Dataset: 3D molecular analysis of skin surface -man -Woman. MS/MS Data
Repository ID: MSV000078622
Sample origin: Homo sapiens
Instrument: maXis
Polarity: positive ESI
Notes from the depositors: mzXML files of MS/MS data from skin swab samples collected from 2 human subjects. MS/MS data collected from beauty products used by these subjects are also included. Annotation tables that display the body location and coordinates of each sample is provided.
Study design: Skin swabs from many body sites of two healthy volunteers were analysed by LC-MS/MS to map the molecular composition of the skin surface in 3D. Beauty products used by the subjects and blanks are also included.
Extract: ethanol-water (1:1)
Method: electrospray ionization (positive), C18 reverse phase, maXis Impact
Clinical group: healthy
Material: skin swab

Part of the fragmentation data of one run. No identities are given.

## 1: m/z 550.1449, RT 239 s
143.1015=70; 153.0867=61; 167.9342=100; 211.1638=56; 219.2139=58; 227.1749=61; 237.1833=62; 248.0902=62; 251.1146=56; 264.1191=56; 265.1560=64; 277.0941=78; 280.1765=77; 287.1912=100; 288.1870=75; 294.0777=64; 307.1496=62; 308.0850=73; 329.0333=61; 337.1574=61; 369.1292=59; 377.1822=64; 383.3131=64; 393.1898=58; 428.9144=62; 454.1251=66; 461.2045=69; 493.0788=59; 495.2419=77; 520.6418=83; 520.7462=61; 526.9905=58; 529.2542=67; 529.3091=70; 537.5357=73; 547.2679=64

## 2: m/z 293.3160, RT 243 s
89.0956=32; 141.0004=23; 142.1250=29; 159.1232=25; 160.1327=100; 161.1477=32; 165.1278=23; 199.1542=27; 230.0123=23; 234.2263=11; 251.1181=28; 251.1528=30; 273.2127=19; 274.2135=20; 274.9686=37; 275.0068=6; 275.2162=25; 291.1711=25

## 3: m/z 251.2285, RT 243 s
80.0747=54; 98.0987=95; 98.9817=64; 125.0968=74; 153.0525=82; 153.1239=66; 160.9129=56; 169.8716=21; 172.2137=95; 180.0781=67; 185.0115=84; 190.0911=64; 191.0690=77; 193.1154=67; 193.9903=75; 195.1005=64; 204.0734=39; 207.0834=92; 211.1986=85; 211.9917=33; 233.0949=44; 233.1466=57; 234.1503=43; 249.1391=100

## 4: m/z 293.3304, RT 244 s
112.1132=55; 115.9602=31; 142.1231=56; 159.0806=55; 159.1207=54; 160.1354=100; 161.1377=18; 162.1370=38; 209.1302=60; 217.0776=40; 229.0627=44; 231.9419=35; 234.1351=21; 235.1271=53; 248.1283=48; 250.9826=37; 251.0930=42; 251.1624=34; 262.8243=19; 273.1733=46; 273.2166=47; 273.9007=62; 274.2103=40; 276.9621=47; 291.1169=51; 291.1967=30; 291.2290=37

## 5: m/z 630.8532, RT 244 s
97.0373=62; 113.8974=48; 124.0441=61; 134.9987=97; 137.0588=43; 180.0781=54; 200.1271=74; 221.1394=47; 230.1422=46; 271.0561=46; 287.1378=47; 294.6997=60; 310.0691=49; 327.0768=46; 344.1140=49; 358.8945=63; 375.7235=77; 387.2079=55; 395.1540=51; 412.9932=44; 416.1210=44; 427.2354=66; 439.7640=46; 489.0932=46; 495.1675=52; 512.6686=53; 541.0673=43; 559.0252=47; 609.0222=59; 616.3465=57; 627.2330=43; 627.7465=63; 628.2939=45; 629.0035=66; 629.0513=100

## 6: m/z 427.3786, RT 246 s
111.8490=57; 114.9426=55; 145.0965=70; 187.0472=83; 193.9849=72; 195.1006=100; 204.9415=59; 207.1810=92; 214.0772=94; 225.0749=42; 235.0771=96; 241.1012=85; 264.9257=62; 272.1123=79; 298.1224=77; 305.1171=92; 309.1765=57; 324.1506=64; 352.0927=72; 356.3059=51; 385.1474=62; 392.2681=55; 395.1425=100; 421.0272=49; 423.4642=26; 425.2406=89; 425.2887=85

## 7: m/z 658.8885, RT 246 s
133.0813=68; 185.0739=44; 201.2493=71; 207.1008=50; 210.0840=62; 235.0954=54; 238.8602=74; 267.0969=78; 295.1955=50; 298.1740=84; 316.2281=100; 358.1338=54; 375.0953=51; 422.4452=85; 423.1367=79; 459.2591=47; 476.8794=47; 483.2275=44; 540.9381=62; 562.8101=60; 587.9107=62; 598.2084=62; 598.6125=62; 601.4738=51; 605.0808=57; 606.1925=46; 611.0280=84; 611.2198=57; 613.2484=53; 614.1653=54; 636.1610=69; 644.8332=59; 650.1651=66; 651.0229=81; 653.6353=79; 657.2493=54

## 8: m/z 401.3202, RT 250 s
117.0732=56; 171.0931=67; 217.0869=67; 225.1320=38; 227.1249=44; 235.1660=59; 261.1212=62; 263.1542=59; 269.2220=8; 286.0201=63; 302.1045=59; 324.3482=52; 332.0302=29; 340.0736=49; 345.1714=83; 352.1418=56; 358.1080=59; 365.2300=49; 366.1281=67; 368.1183=54; 383.2082=76; 384.2308=100; 385.2379=29; 387.2128=43; 399.3044=54

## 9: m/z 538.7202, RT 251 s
98.0714=28; 121.0683=41; 137.0661=30; 155.0980=34; 166.0963=33; 176.2142=24; 178.1106=37; 180.0759=40; 190.1300=35; 196.1168=31; 207.1298=28; 209.7758=25; 259.0705=26; 262.1125=25; 283.1667=35; 293.2061=24; 295.0900=29; 298.1332=27; 317.0785=33; 384.1372=27; 401.2064=33; 407.2717=27; 415.2579=26; 437.2607=29; 438.2724=25; 448.1380=24; 458.1432=24; 467.1486=29; 469.1033=31; 473.0724=24; 490.1512=32; 500.1717=36; 519.3307=27; 533.8259=31; 535.3151=100; 537.1644=34

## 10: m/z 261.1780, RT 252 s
129.9461=86; 156.0163=100; 156.1058=73; 165.1257=98; 169.0456=41; 180.9261=82; 181.1162=71; 192.9639=96; 214.8906=92; 227.1549=27; 259.0705=88; 259.0961=86; 259.1218=80

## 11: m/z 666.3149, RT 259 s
133.0847=100; 144.0707=37; 166.0855=48; 177.1141=42; 191.0646=37; 221.1388=61; 265.1505=39; 287.1765=40; 309.1729=49; 317.1823=41; 344.2119=37; 353.2283=43; 383.1523=39; 435.9024=54; 490.1660=40; 493.2901=49; 541.3481=37; 559.3242=52; 567.1028=52; 594.8480=50; 595.3626=53; 603.7139=37; 611.3654=46; 613.4189=42; 632.0451=39; 633.3765=52; 637.0427=37; 644.0785=53; 649.3668=38; 655.1248=42; 663.3840=42; 663.9248=46; 664.3442=52; 664.4376=57; 664.6147=85

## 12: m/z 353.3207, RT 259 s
94.9712=54; 154.1385=71; 214.9088=59; 218.1767=61; 242.9754=60; 256.1075=80; 283.1308=56; 293.1763=90; 293.2138=56; 308.0418=61; 319.1665=40; 323.0854=51; 324.1092=50; 329.9315=44; 337.0357=34; 341.1544=56; 351.1727=100; 351.2198=86

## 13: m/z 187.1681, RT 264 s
105.0781=88; 108.1434=47; 115.9633=47; 116.9963=56; 127.0932=53; 128.0957=26; 136.0275=51; 143.9278=44; 143.9564=42; 145.1023=34; 145.9280=100; 147.9784=42; 149.1524=82; 157.0529=51; 163.0162=52; 163.1255=44; 163.9398=48; 163.9907=39; 166.9857=52; 170.0104=53; 187.1719=52

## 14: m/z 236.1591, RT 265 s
120.0923=71; 131.0038=78; 139.0778=55; 143.0101=78; 144.9897=56; 171.1019=82; 180.0956=80; 189.0187=67; 191.0376=100; 197.1587=82; 207.1166=98

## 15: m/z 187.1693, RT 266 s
128.9869=71; 143.9565=45; 145.0043=69; 145.1015=73; 147.0698=100; 163.9322=61; 165.0678=76; 165.9742=60; 181.9565=53

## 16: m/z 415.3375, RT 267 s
123.8942=61; 154.9773=67; 169.1369=72; 171.1017=70; 205.8011=23; 210.0679=47; 227.0629=70; 227.1254=67; 242.1543=23; 251.0852=47; 257.1311=54; 258.1372=82; 263.0907=75; 266.1043=60; 279.9625=44; 282.7127=39; 311.1619=51; 313.9165=81; 315.1729=58; 347.2871=54; 352.9093=74; 358.1321=84; 363.2379=56; 365.7756=28; 371.9823=74; 379.2482=58; 397.2282=58; 404.1511=86; 413.2634=100

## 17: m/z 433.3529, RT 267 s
88.1110=6; 97.1027=14; 107.0832=6; 109.1018=6; 124.9953=6; 135.0844=7; 137.0993=8; 171.0989=7; 195.1296=7; 195.9672=6; 197.9808=6; 198.0984=7; 208.9216=8; 210.1602=6; 227.1255=59; 231.1229=8; 244.9181=6; 245.1334=23; 246.1385=13; 291.1597=6; 293.0949=5; 337.2078=8; 360.1572=6; 377.1623=7; 391.2227=6; 397.2214=26; 399.2177=6; 400.2203=7; 413.2184=6; 414.3680=7; 415.2314=100; 416.2329=18; 416.2769=7; 417.2455=11; 431.2291=5; 431.2746=8

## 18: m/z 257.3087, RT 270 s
134.0641=92; 153.0093=70; 165.0728=80; 219.2217=100; 222.1809=87; 235.0938=45; 237.1026=48; 239.8776=58; 241.9841=45

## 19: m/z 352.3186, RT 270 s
160.9797=56; 250.3039=60; 253.1010=82; 267.1571=51; 280.1024=91; 293.1733=67; 310.9655=51; 311.0181=51; 335.2193=65; 339.7413=20; 350.2118=100

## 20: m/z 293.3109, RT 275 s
107.0205=32; 142.1189=22; 159.2021=45; 160.1356=100; 161.1261=31; 168.9661=64; 197.1109=35; 206.0752=38; 217.0409=45; 220.9190=47; 273.2143=41; 273.9387=37; 275.2379=33; 291.1222=36; 291.1528=38

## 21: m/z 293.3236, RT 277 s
123.0451=24; 125.0931=24; 143.1193=18; 150.1087=31; 160.1303=100; 163.1175=29; 165.0036=18; 191.1033=22; 196.2430=29; 211.9437=16; 227.9842=31; 229.9052=22; 234.1061=25; 251.2301=24; 253.0565=21; 261.1093=27; 273.2225=24; 278.2137=12; 288.2129=7

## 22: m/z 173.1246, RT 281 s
88.9985=77; 100.1139=96; 131.0444=65; 132.0029=96; 142.0358=31; 156.1032=92; 170.9713=88; 171.0624=100

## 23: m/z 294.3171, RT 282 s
112.9612=69; 123.0339=74; 160.1304=100; 171.0987=55; 211.0749=81; 212.0796=60; 217.1255=50; 232.1279=93; 234.0266=57; 235.0414=71; 235.1299=69; 237.1266=83; 260.1067=95; 271.0279=71; 277.2085=38; 279.2399=64; 291.3594=31

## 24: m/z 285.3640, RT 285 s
83.9893=4; 115.0710=18; 121.8382=19; 131.1103=19; 134.0061=8; 163.1502=17; 173.0825=18; 192.1799=23; 194.7762=14; 201.1370=24; 204.0799=17; 225.1473=15; 228.1039=17; 237.9054=15; 238.0589=5; 239.2270=6; 240.2299=100; 240.2673=22; 241.2377=28; 243.2263=7; 266.1393=14; 267.1628=16; 271.2014=13; 283.1404=15; 283.2576=18

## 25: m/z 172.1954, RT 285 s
95.9236=75; 105.0715=62; 110.9756=98; 128.1064=87; 129.1106=75; 130.0076=87; 130.9714=58; 132.0073=85; 140.0245=100; 141.9454=43; 142.1233=70; 156.1409=79; 166.8282=89

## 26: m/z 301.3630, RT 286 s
112.8725=17; 130.9988=16; 137.0607=13; 138.9812=15; 141.0863=13; 219.0151=7; 240.2322=27; 241.2336=25; 245.1421=10; 258.2392=13; 264.0887=9; 278.0276=8; 292.9242=18; 299.1806=100

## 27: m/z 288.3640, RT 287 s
86.1144=80; 97.9731=100; 154.8086=82; 171.9196=43; 179.8548=61; 215.9426=73; 225.8228=88; 230.8805=67; 236.2266=45; 240.2317=61; 251.2645=86; 270.8445=59; 286.2935=71

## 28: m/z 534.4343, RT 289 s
152.9991=68; 155.0662=66; 174.9964=49; 177.0504=68; 177.1192=72; 181.1220=66; 184.0690=66; 204.7715=63; 217.8181=51; 221.1139=65; 258.1528=69; 265.1309=60; 297.1659=46; 307.1517=48; 310.1688=63; 316.8420=77; 325.1165=78; 349.1543=52; 361.1769=69; 372.2466=83; 378.2019=49; 378.8988=48; 391.2102=80; 417.0573=48; 419.8375=51; 420.2413=75; 443.0900=57; 469.9237=49; 511.5363=100; 519.3159=75; 531.0722=51; 531.1135=86; 531.1823=57; 531.2557=77; 531.3763=51; 532.2239=68

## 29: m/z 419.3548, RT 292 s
135.0079=69; 135.0796=60; 149.0208=69; 198.8972=53; 199.0543=43; 207.0588=78; 214.9321=26; 224.9088=60; 225.1028=48; 230.1193=48; 250.0140=65; 252.0002=60; 262.9258=55; 289.1763=81; 297.2483=64; 301.1412=65; 302.9742=62; 319.1415=38; 331.1616=74; 335.1897=59; 338.1984=69; 355.2116=62; 374.1612=64; 374.9391=34; 376.1847=86; 378.2331=43; 380.2326=76; 388.8956=88; 393.0822=100; 399.1297=50; 405.1634=60; 405.2234=88; 417.1835=78; 417.2160=91; 417.2583=76; 417.3745=36

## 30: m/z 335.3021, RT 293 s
155.1109=45; 156.0640=94; 170.0982=52; 172.0920=46; 176.9578=48; 193.8971=42; 200.0635=42; 202.1376=26; 209.0882=77; 245.0860=54; 260.1454=65; 262.0682=100; 275.1287=65; 278.1471=61; 279.0804=33; 294.0901=51; 295.1284=52; 296.1412=59; 298.8354=65; 300.1820=71; 327.1542=67; 332.7350=19; 333.0869=55; 333.1671=67; 333.2031=48; 333.3051=48

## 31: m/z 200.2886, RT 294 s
99.9228=58; 119.0648=83; 135.0009=92; 159.8453=58; 168.8676=90; 169.0746=79; 172.1206=83; 176.0536=100; 183.0284=67; 183.0876=56; 190.1497=31; 198.0784=25

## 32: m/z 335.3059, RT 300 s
186.0558=79; 192.0999=74; 201.9902=89; 210.0500=74; 213.0398=58; 223.0531=79; 227.0563=79; 249.0612=28; 264.7355=32; 283.7468=77; 295.0699=79; 298.1440=58; 305.1668=66; 327.1429=100; 330.8389=64; 333.1993=72

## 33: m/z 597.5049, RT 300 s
108.9328=58; 197.0685=67; 226.2175=65; 268.1199=93; 293.1759=64; 304.1838=87; 312.1482=69; 342.0403=89; 365.1850=69; 379.1929=76; 385.2775=62; 386.2585=60; 409.1741=65; 410.1851=71; 437.2198=76; 438.1815=65; 446.0392=100; 453.2419=76; 463.9721=58; 474.9622=47; 476.6854=45; 477.9593=87; 485.1250=55; 498.2518=51; 515.2240=62; 521.3217=65; 531.3056=69; 540.8936=65; 543.3400=51; 569.3076=84; 571.9981=73; 578.2927=60; 579.2838=62; 594.3182=55; 595.2598=78; 595.3416=95

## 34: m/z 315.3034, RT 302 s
98.9168=77; 102.9226=77; 120.9875=90; 147.0788=94; 155.1033=69; 156.9750=35; 173.1192=65; 179.0204=88; 209.1225=15; 210.9971=75; 223.2018=83; 241.0032=77; 253.1795=83; 259.0550=94; 280.2515=92; 291.0164=100; 297.1725=65; 313.1898=81

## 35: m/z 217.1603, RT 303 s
127.9803=78; 167.0133=71; 168.0074=94; 176.1115=100; 189.0152=14; 189.1273=25; 215.0806=51; 215.1164=76

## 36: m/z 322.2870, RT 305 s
88.9870=15; 95.0834=13; 116.1063=9; 129.0879=13; 131.0031=5; 139.9961=5; 140.0379=100; 141.0411=6; 145.0488=14; 153.0529=11; 171.1296=13; 181.1537=15; 183.1707=12; 195.0288=17; 203.1817=11; 209.0416=10; 240.8546=11; 290.2018=5

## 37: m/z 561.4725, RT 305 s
139.0677=42; 140.0668=47; 157.0845=48; 177.0818=46; 178.9003=42; 182.9015=34; 209.1078=48; 213.1179=41; 219.1560=42; 227.1206=51; 231.1129=40; 255.0570=37; 293.1006=48; 319.2331=44; 355.2126=70; 369.2193=38; 373.2189=38; 375.2195=42; 383.2175=45; 385.2188=45; 385.2497=38; 387.2196=39; 400.2466=35; 401.2385=45; 402.2556=43; 413.0146=53; 434.1705=41; 450.8340=35; 451.1763=35; 519.1107=39; 525.3087=65; 527.3722=38; 543.3220=100; 544.3214=49; 547.3217=39; 559.3374=41

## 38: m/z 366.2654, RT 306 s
93.9093=62; 123.0381=98; 123.1264=16; 156.0835=94; 156.1780=26; 168.0743=66; 176.0611=98; 231.9759=98; 275.2138=100; 305.0309=56; 305.1456=46; 309.1596=76; 310.0805=58; 313.1894=100; 364.2178=90

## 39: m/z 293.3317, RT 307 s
136.0732=22; 142.1215=43; 160.1358=37; 163.0026=33; 173.9132=38; 189.1545=61; 206.1544=47; 207.0812=40; 209.9546=71; 212.9872=46; 250.1423=63; 255.0825=37; 259.2116=63; 273.2166=100; 277.2113=46; 284.8268=30; 286.0573=39; 291.1551=55

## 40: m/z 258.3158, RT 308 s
95.0895=100; 121.0314=74; 124.0269=54; 136.9617=59; 151.1146=59; 157.9089=37; 167.0700=20; 167.9199=59; 174.0264=91; 214.1334=81; 221.0251=76; 223.0503=93; 224.1960=65; 224.8102=17; 235.1025=67; 238.1819=46; 242.0146=78; 256.1519=48
